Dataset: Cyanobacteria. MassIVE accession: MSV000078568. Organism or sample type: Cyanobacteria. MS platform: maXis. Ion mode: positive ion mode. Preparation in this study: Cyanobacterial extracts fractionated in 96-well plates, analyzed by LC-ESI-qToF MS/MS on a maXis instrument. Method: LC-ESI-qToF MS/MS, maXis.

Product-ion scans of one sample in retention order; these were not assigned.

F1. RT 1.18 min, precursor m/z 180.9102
97.970 13, 101.003 100, 103.000 20, 114.983 8
116.974 8, 134.955 9, 135.125 9, 141.959 20
144.987 8, 162.973 14

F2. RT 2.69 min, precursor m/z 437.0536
126.095 53, 173.084 64, 194.905 50, 247.043 54
255.062 68, 305.115 68, 305.908 75, 347.098 63
380.197 54, 434.282 100

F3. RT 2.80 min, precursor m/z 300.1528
140.143 100, 141.150 52, 162.973 78, 225.006 62
233.083 54, 234.081 53, 240.988 72, 254.214 49
281.099 61, 281.203 49

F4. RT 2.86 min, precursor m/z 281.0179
101.059 4, 119.084 3, 124.018 4, 151.148 4
175.035 4, 178.118 13, 205.131 100, 206.138 13
210.907 3, 264.123 5

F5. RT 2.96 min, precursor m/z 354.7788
126.102 27, 163.077 26, 178.060 29, 183.098 27
229.093 32, 232.121 27, 337.904 68, 339.903 53
352.928 100, 353.237 29

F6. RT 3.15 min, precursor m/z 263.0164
132.902 15, 149.092 15, 159.116 16, 177.092 17
181.124 14, 205.095 18, 205.132 13, 230.925 15
232.986 15, 261.127 100

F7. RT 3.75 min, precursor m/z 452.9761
223.169 55, 229.073 50, 239.163 100, 240.165 56
254.054 55, 303.138 66, 384.874 62, 391.139 54
393.247 74, 413.269 63

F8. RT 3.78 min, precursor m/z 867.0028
210.048 6, 288.922 6, 437.185 8, 438.192 10
453.164 100, 454.173 20, 455.164 15, 456.168 7
770.912 6, 809.550 7

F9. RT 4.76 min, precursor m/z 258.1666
127.042 83, 155.038 83, 166.169 87, 177.159 94
179.167 87, 181.085 94, 213.111 85, 217.984 83
256.196 100, 256.300 83

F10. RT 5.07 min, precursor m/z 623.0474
134.099 31, 135.103 7, 206.088 7, 227.970 8
276.159 81, 277.166 26, 389.242 100, 390.249 21
434.897 7, 482.854 8

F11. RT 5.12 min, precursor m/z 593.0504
120.083 13, 134.097 37, 151.044 5, 154.067 4
220.135 22, 317.159 4, 346.199 12, 409.211 100
410.215 33, 411.217 13

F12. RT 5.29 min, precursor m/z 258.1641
113.137 46, 141.071 40, 154.139 52, 186.928 38
206.875 37, 211.055 44, 219.951 38, 249.035 40
256.264 100, 256.298 39

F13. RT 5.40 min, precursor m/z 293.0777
123.119 29, 140.106 53, 142.031 35, 149.024 47
160.132 100, 177.028 32, 273.219 53, 282.775 35
291.197 43, 291.241 32

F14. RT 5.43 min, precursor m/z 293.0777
65.019 29, 101.065 28, 142.123 34, 149.024 29
160.134 100, 161.138 59, 216.951 26, 249.186 33
273.219 61, 291.193 46

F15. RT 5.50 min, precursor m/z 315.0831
113.061 37, 221.172 43, 258.277 63, 268.911 37
272.105 39, 277.145 46, 281.158 37, 289.918 43
313.185 100, 313.211 66

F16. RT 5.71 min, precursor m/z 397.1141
98.032 58, 139.077 62, 169.086 59, 199.073 100
242.047 50, 254.183 73, 280.208 53, 283.187 82
299.164 77, 317.217 79

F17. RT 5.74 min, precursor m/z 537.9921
108.912 53, 155.073 53, 165.805 51, 274.131 44
332.959 61, 366.120 88, 408.167 100, 509.767 58
526.008 51, 534.771 50

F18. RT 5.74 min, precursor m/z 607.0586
120.083 13, 134.097 63, 234.149 19, 346.195 12
348.199 8, 423.229 100, 424.231 33, 425.233 12
538.256 9, 605.422 8

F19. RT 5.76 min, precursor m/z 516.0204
113.060 41, 134.096 5, 227.129 21, 228.130 6
276.154 3, 388.211 100, 389.214 23, 390.221 5
404.203 4, 443.801 3

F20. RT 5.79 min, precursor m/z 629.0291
142.064 75, 206.043 79, 256.027 75, 269.881 72
446.215 79, 473.323 88, 483.080 72, 496.199 72
497.219 100, 627.218 75

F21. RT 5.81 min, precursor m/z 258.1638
109.101 28, 176.113 34, 192.063 31, 195.175 27
207.130 45, 240.267 26, 256.265 59, 256.300 100

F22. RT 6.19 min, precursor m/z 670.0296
281.138 79, 375.210 57, 393.197 55, 477.291 85
504.266 58, 521.235 89, 522.273 56, 558.241 65
586.250 100, 615.575 54

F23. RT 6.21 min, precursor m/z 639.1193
147.007 96, 184.108 86, 302.145 88, 338.208 96
359.226 98, 374.210 100, 419.027 88, 432.931 88
507.276 90, 553.317 90

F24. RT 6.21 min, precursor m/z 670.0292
362.928 49, 374.210 59, 393.215 56, 459.264 60
477.279 68, 522.267 84, 540.223 67, 586.224 52
634.329 77, 634.346 100

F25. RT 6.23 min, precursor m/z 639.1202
148.005 78, 173.044 92, 335.111 82, 419.234 92
461.811 80, 480.175 93, 485.238 80, 553.301 100
573.032 83, 636.472 85

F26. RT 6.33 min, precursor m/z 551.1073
171.067 49, 215.088 56, 260.926 47, 261.093 46
271.154 58, 281.939 65, 425.208 63, 465.247 70
490.241 48, 549.306 100

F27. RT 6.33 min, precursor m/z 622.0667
134.105 28, 175.145 32, 265.151 26, 272.063 25
291.169 25, 332.225 23, 355.165 100, 423.234 31
499.231 23, 551.341 26

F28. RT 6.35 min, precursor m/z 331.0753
119.088 100, 129.988 51, 159.968 51, 213.887 59
248.897 51, 253.163 61, 287.322 53, 309.926 58
328.680 81, 329.172 58

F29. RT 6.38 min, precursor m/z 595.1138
199.089 81, 244.141 72, 284.139 68, 311.213 91
329.112 65, 334.208 66, 392.886 100, 400.863 62
499.150 62, 593.343 91

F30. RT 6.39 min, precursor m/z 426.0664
161.096 18, 196.089 20, 197.073 46, 198.084 22
199.072 25, 214.096 31, 392.234 100, 393.237 27
394.231 40, 424.258 28

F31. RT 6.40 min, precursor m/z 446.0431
161.096 71, 162.111 77, 178.137 75, 319.223 77
410.267 100, 443.238 81

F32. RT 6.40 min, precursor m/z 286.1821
111.124 36, 113.065 36, 127.146 36, 221.118 54
237.066 43, 253.163 34, 284.162 61, 284.206 34
284.297 36, 284.331 100

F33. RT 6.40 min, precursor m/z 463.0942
111.041 75, 121.068 72, 156.085 100, 192.998 64
317.187 65, 325.052 68, 378.228 65, 393.217 83
398.158 68, 460.268 67

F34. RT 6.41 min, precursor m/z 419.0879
156.070 59, 173.078 52, 181.127 50, 193.069 100
293.136 77, 293.170 54, 316.959 46, 333.161 46
389.238 49, 417.321 54

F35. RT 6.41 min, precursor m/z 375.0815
141.071 62, 247.057 57, 259.193 58, 306.910 63
313.112 58, 332.221 69, 333.208 66, 372.283 100
372.364 59, 373.267 73

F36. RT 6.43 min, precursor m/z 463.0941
129.055 79, 192.949 84, 199.095 81, 285.856 91
302.893 77, 348.103 72, 373.218 72, 378.213 100
392.228 74, 434.082 84

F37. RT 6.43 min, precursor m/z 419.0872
107.090 77, 155.065 96, 165.075 61, 171.058 100
173.134 59, 199.109 60, 216.927 61, 233.078 63
265.109 59, 307.123 56

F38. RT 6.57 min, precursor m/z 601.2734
229.142 11, 256.126 10, 293.169 28, 293.215 10
330.223 31, 331.225 100, 332.231 80, 333.248 15
489.228 10, 571.338 12

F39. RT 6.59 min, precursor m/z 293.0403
99.044 26, 142.118 33, 146.024 28, 150.031 24
160.134 100, 161.136 22, 203.109 24, 226.148 24
226.963 24, 291.152 27

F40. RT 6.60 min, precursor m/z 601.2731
244.116 9, 293.171 17, 294.176 16, 331.223 100
332.227 30, 333.237 21, 334.235 16, 335.250 10
435.261 9, 517.756 8

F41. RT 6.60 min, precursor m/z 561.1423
204.071 8, 252.920 7, 286.095 6, 291.188 8
293.172 100, 294.178 12, 315.073 7, 315.183 7
331.218 6, 399.235 9

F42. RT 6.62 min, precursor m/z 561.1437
135.002 8, 201.114 9, 293.172 100, 294.173 28
311.182 8, 329.033 8, 408.172 7, 449.268 9
503.821 8, 559.356 8

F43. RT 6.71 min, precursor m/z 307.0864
167.032 20, 172.096 20, 205.196 23, 221.136 24
232.902 24, 243.107 19, 249.142 22, 299.929 19
305.161 100, 305.208 22

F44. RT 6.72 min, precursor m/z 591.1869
132.989 9, 304.155 8, 307.222 100, 308.232 12
309.247 17, 385.056 8, 449.294 8, 525.761 8
574.396 8, 588.298 12

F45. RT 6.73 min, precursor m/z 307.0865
121.031 14, 151.113 14, 198.871 14, 251.185 14
256.917 15, 262.188 16, 271.168 15, 305.097 29
305.158 100, 305.233 14

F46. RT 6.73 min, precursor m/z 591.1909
194.176 5, 245.082 5, 247.033 4, 305.719 5
307.224 100, 308.229 38, 311.249 5, 348.245 5
507.290 4, 524.283 5

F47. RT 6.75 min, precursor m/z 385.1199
101.003 35, 161.098 28, 194.098 28, 291.072 30
304.221 29, 307.223 100, 308.224 35, 382.219 28
383.192 30, 383.303 33

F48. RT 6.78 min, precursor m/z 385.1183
101.007 17, 156.016 19, 307.222 100, 308.228 26
325.225 17, 335.105 17, 360.253 19, 361.236 23
371.237 25, 381.651 19

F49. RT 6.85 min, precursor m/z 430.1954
199.130 10, 201.103 11, 226.954 19, 253.899 12
273.197 12, 311.294 100, 312.298 24, 396.319 10
407.211 10, 427.117 10

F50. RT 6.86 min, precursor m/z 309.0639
117.088 84, 123.113 67, 149.029 76, 181.085 100
191.184 69, 221.148 60, 254.283 73, 271.165 80
307.110 84, 307.145 69

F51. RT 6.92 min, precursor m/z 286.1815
111.117 57, 163.151 12, 167.110 12, 199.171 22
203.146 14, 215.211 15, 268.297 19, 269.299 12
284.294 18, 284.331 100

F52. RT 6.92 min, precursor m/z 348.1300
183.007 24, 235.054 25, 239.078 28, 261.113 28
267.142 25, 286.887 26, 309.200 72, 328.886 27
345.239 34, 346.246 100

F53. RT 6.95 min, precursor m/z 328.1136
97.103 8, 125.133 10, 212.942 8, 263.905 9
275.940 10, 286.311 24, 294.278 100, 295.280 23
326.303 13, 326.374 10

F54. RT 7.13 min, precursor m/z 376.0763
121.107 77, 167.089 46, 172.036 47, 204.103 48
281.155 51, 295.205 54, 301.147 100, 315.201 47
317.094 46, 330.179 65

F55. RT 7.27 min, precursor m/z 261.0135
132.991 37, 200.116 51, 227.062 39, 243.172 41
258.280 88, 259.075 22, 259.280 100

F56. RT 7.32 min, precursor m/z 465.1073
141.969 20, 156.041 19, 166.092 19, 177.121 21
279.163 21, 336.297 19, 363.204 28, 431.321 21
462.281 21, 463.282 100

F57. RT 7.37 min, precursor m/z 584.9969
175.125 68, 226.952 100, 240.138 69, 270.179 76
280.171 65, 467.271 63, 468.260 64, 473.308 73
474.312 70, 583.320 74

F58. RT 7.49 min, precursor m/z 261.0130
128.082 51, 171.069 50, 209.077 49, 213.084 49
216.913 48, 217.042 56, 258.281 100, 259.083 75
259.118 59, 259.284 98

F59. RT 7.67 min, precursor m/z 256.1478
113.964 61, 127.961 70, 135.125 90, 189.167 58
195.145 57, 215.152 100, 231.159 80, 239.108 64
254.171 58, 254.257 88

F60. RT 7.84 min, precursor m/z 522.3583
158.973 53, 265.119 54, 270.318 67, 325.271 74
337.141 58, 346.909 58, 478.059 53, 507.282 57
520.294 100, 520.708 53

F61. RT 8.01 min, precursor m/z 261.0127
97.991 56, 187.057 69, 223.068 53, 258.279 47
259.088 60, 259.115 83, 259.287 100

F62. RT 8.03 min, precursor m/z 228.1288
100.960 43, 101.947 46, 117.938 44, 123.113 44
140.145 41, 141.958 51, 179.015 54, 181.951 46
186.957 100, 208.940 41

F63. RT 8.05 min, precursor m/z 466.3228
129.988 34, 147.072 34, 327.218 37, 350.861 33
351.861 33, 363.009 37, 429.250 35, 463.170 33
463.771 100, 466.330 36

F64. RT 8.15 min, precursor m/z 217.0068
116.971 35, 133.063 30, 173.103 31, 174.993 28
215.087 46, 215.124 100

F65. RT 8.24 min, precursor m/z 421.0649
201.860 42, 233.200 42, 288.922 69, 309.144 40
327.207 47, 331.124 47, 355.296 40, 355.935 60
365.325 42, 419.270 100

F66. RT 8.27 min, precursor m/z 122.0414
87.960 25, 94.071 30, 103.957 16, 105.067 22
105.953 22, 106.065 74, 107.075 100

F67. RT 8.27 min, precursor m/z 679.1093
158.962 100, 163.123 57, 200.953 67, 226.951 56
240.993 56, 305.166 59, 331.225 61, 337.196 62
675.525 59, 677.487 62

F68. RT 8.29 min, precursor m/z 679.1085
158.970 100, 291.239 95, 305.216 89, 327.128 79
341.202 77, 470.972 77, 471.119 74, 532.286 85
550.254 82, 629.999 75

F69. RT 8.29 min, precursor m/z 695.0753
226.949 89, 230.933 79, 383.146 89, 404.919 83
431.918 85, 496.879 91, 565.338 79, 570.850 89
585.271 77, 628.886 100

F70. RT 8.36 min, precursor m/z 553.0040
135.120 29, 173.014 29, 226.958 32, 239.081 35
419.181 46, 420.187 30, 515.812 37, 518.772 31
551.100 30, 551.352 100

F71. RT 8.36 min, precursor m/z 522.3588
163.105 86, 178.980 74, 227.207 88, 270.287 90
270.316 100, 271.817 72, 308.147 72, 451.230 72
461.202 72, 474.924 79

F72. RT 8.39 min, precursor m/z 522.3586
329.259 82, 371.227 75, 389.841 69, 423.231 61
425.835 71, 440.953 74, 464.503 65, 485.793 100
498.482 61, 519.403 61

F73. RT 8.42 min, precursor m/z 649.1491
158.957 12, 223.092 8, 229.122 8, 303.164 8
309.942 10, 314.213 7, 335.220 100, 336.223 33
534.870 7, 647.454 9

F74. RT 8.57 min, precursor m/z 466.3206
226.949 60, 246.859 47, 268.292 46, 327.928 49
333.952 51, 399.227 59, 463.302 62, 463.411 57
464.284 100, 464.504 58

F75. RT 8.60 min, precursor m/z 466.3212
230.166 37, 265.964 34, 281.924 33, 301.711 36
383.860 35, 402.202 38, 456.718 39, 463.268 100
464.341 47, 464.523 38

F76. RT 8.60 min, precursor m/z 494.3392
140.067 56, 226.946 60, 237.000 52, 288.914 77
294.919 70, 388.860 56, 436.701 64, 457.177 73
473.720 53, 492.547 100

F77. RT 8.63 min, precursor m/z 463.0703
107.962 62, 167.035 56, 197.079 59, 213.120 56
269.186 56, 373.204 75, 393.203 56, 445.768 63
461.313 100, 461.390 62

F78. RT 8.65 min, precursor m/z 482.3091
236.127 100, 254.156 59, 254.284 84, 255.289 57
259.293 64, 288.910 58, 310.345 82, 335.262 56
474.309 61, 480.541 57

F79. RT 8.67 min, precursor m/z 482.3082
254.286 88, 255.288 81, 270.324 66, 286.214 64
373.231 64, 466.522 64, 479.681 70, 480.383 64
480.431 67, 480.517 100

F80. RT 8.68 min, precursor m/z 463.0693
243.941 32, 263.076 32, 297.931 39, 350.109 45
374.825 35, 393.204 42, 439.279 40, 446.407 32
461.275 34, 461.355 100

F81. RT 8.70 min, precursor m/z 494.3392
195.007 74, 203.175 74, 231.218 79, 242.284 73
288.925 73, 333.211 77, 344.262 83, 380.837 85
398.836 100, 457.326 82

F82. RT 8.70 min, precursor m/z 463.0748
184.900 50, 241.238 36, 282.061 47, 339.295 45
347.905 41, 361.847 41, 406.736 38, 460.338 36
461.160 100, 461.293 61

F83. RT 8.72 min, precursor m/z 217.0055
140.004 90, 156.896 79, 171.137 77, 189.006 92
201.124 81, 215.092 69, 215.128 100, 215.259 77

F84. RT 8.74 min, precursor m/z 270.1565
135.003 72, 142.127 94, 183.949 98, 204.989 100
253.216 82, 262.087 76

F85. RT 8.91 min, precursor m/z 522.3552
154.047 72, 154.131 79, 166.085 81, 197.161 76
292.165 76, 294.937 74, 359.176 75, 391.309 76
464.516 84, 520.583 100

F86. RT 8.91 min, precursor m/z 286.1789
137.130 9, 149.061 15, 204.175 15, 220.935 9
246.003 12, 266.178 13, 269.226 11, 284.296 100

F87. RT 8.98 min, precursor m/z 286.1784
116.121 32, 191.882 37, 197.102 35, 201.079 37
230.809 31, 235.862 29, 264.874 33, 268.305 26
284.294 100, 284.327 68

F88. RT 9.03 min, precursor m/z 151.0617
105.056 8, 107.085 8, 117.082 6, 120.082 13
120.101 6, 134.096 64, 135.105 100, 136.104 13

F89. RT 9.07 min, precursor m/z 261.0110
125.032 49, 178.003 44, 189.127 41, 208.139 91
217.149 100, 221.917 42, 222.018 52, 258.302 36
259.076 65, 259.119 39

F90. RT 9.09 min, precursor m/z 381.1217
97.102 42, 109.101 100, 189.165 47, 203.190 44
243.227 50, 243.945 51, 301.291 51, 333.161 43
379.196 47, 379.283 92

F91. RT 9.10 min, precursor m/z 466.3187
320.854 33, 342.209 33, 347.256 31, 376.346 35
394.256 40, 425.492 36, 463.300 64, 463.777 40
464.296 100, 464.343 56

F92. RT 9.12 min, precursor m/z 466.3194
133.084 28, 263.168 27, 265.939 28, 265.966 24
288.932 25, 313.231 27, 362.928 23, 463.269 100
463.781 43, 464.320 38

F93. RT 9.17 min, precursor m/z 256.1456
111.117 72, 172.165 72, 210.217 77, 213.130 100
215.925 93, 221.138 89, 227.986 88, 237.915 88
238.252 70, 239.255 81

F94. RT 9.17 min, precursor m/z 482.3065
145.034 39, 254.285 100, 258.275 39, 329.184 34
359.240 34, 441.294 50, 456.302 39, 479.299 37
480.285 39, 480.549 91

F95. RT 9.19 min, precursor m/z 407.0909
127.035 16, 153.018 100, 154.021 9, 224.003 7
239.238 17, 240.240 8, 281.244 12, 380.255 8
389.331 10, 404.308 8

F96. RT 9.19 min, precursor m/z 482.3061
127.056 25, 240.272 23, 255.282 23, 258.279 39
272.071 24, 419.218 37, 431.887 27, 464.520 53
479.447 40, 480.550 100

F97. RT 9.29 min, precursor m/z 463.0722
153.066 81, 206.114 100, 242.286 65, 327.930 64
359.222 70, 385.236 71, 400.210 74, 460.332 67
460.791 75, 461.357 68

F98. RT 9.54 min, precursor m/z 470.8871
116.053 67, 128.954 13, 172.115 100, 265.960 18
268.025 29, 286.045 20, 288.040 18, 467.540 14
468.542 15, 469.292 19

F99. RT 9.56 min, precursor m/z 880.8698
116.053 9, 172.116 19, 226.948 10, 268.022 6
390.763 5, 471.104 100, 472.107 30, 473.102 76
474.106 19, 475.101 11

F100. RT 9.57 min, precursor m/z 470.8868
116.054 45, 118.051 15, 172.115 100, 268.031 19
286.036 26, 467.541 17, 468.546 32, 469.249 18
469.293 50, 469.385 19

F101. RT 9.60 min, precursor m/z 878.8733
116.055 13, 165.090 11, 172.114 21, 226.949 18
471.103 59, 472.105 54, 473.101 100, 474.103 16
475.098 17, 566.900 12

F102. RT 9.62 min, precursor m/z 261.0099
150.958 46, 167.088 51, 173.107 44, 175.915 46
198.110 43, 258.306 45, 259.072 50, 259.120 52
259.150 100, 259.281 77

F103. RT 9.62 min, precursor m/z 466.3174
172.124 31, 206.140 39, 332.817 44, 364.226 36
396.318 31, 441.339 32, 463.299 100, 463.778 63
464.312 58, 466.322 40

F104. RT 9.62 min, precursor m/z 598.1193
133.087 28, 158.963 38, 298.170 34, 428.133 30
536.301 26, 587.401 51, 595.375 100, 595.469 28
595.911 29, 596.376 90

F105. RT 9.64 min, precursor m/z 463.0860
186.091 91, 257.131 93, 292.149 87, 303.857 100
347.176 96, 375.205 84, 420.962 98, 423.326 98
430.290 84, 460.800 95

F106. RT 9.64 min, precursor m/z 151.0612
89.981 7, 106.080 7, 107.077 6, 117.065 6
120.080 22, 121.091 8, 134.097 29, 135.105 100
136.109 6, 148.169 6

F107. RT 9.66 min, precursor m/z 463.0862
119.072 57, 152.149 57, 173.081 65, 284.055 57
310.905 58, 393.214 100, 394.206 54, 460.300 57
460.937 89, 461.159 67

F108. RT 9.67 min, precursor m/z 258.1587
81.047 65, 127.153 90, 189.084 83, 195.122 78
212.878 75, 214.140 82, 215.140 72, 256.158 73
256.278 65, 256.303 100

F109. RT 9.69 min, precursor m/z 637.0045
158.961 20, 226.952 36, 362.926 45, 430.912 52
549.279 17, 559.270 100, 560.272 25, 587.267 21
619.293 49, 633.413 17

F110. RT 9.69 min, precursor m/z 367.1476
181.051 100, 184.179 79, 209.123 92, 263.020 96
301.214 81, 351.323 96, 359.249 79, 364.299 96

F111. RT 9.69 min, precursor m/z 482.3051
166.094 8, 240.273 8, 241.113 8, 254.284 13
255.283 25, 282.311 8, 344.921 8, 411.654 8
464.513 9, 480.547 100

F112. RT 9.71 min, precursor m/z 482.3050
212.951 7, 232.137 8, 254.285 19, 441.290 7
442.323 9, 464.515 8, 465.547 12, 473.313 8
480.501 9, 480.549 100

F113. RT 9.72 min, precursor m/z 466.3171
155.067 22, 242.283 42, 316.149 23, 333.941 29
340.182 27, 351.197 34, 463.306 100, 463.775 29
464.307 44, 464.791 30

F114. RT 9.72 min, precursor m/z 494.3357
171.063 46, 226.947 100, 242.284 40, 262.127 54
277.808 45, 288.923 40, 449.242 42, 451.274 68
452.285 50, 492.552 98

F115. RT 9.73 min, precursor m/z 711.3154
287.164 5, 367.276 6, 367.320 100, 368.323 30
369.350 6, 387.267 5, 566.286 5, 639.448 5
707.471 5, 709.456 5

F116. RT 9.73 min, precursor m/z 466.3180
226.963 30, 230.751 27, 232.125 28, 290.244 25
309.248 28, 429.296 32, 463.281 95, 463.467 31
463.778 100, 464.296 27

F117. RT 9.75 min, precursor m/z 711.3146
195.097 9, 226.949 16, 232.914 9, 274.043 9
367.319 100, 368.322 24, 371.227 14, 399.257 9
434.064 9, 437.883 10

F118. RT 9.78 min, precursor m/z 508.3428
72.079 53, 201.116 58, 435.243 56, 437.240 100
442.877 58, 475.310 56, 505.461 59, 506.315 55
506.485 67, 508.337 77
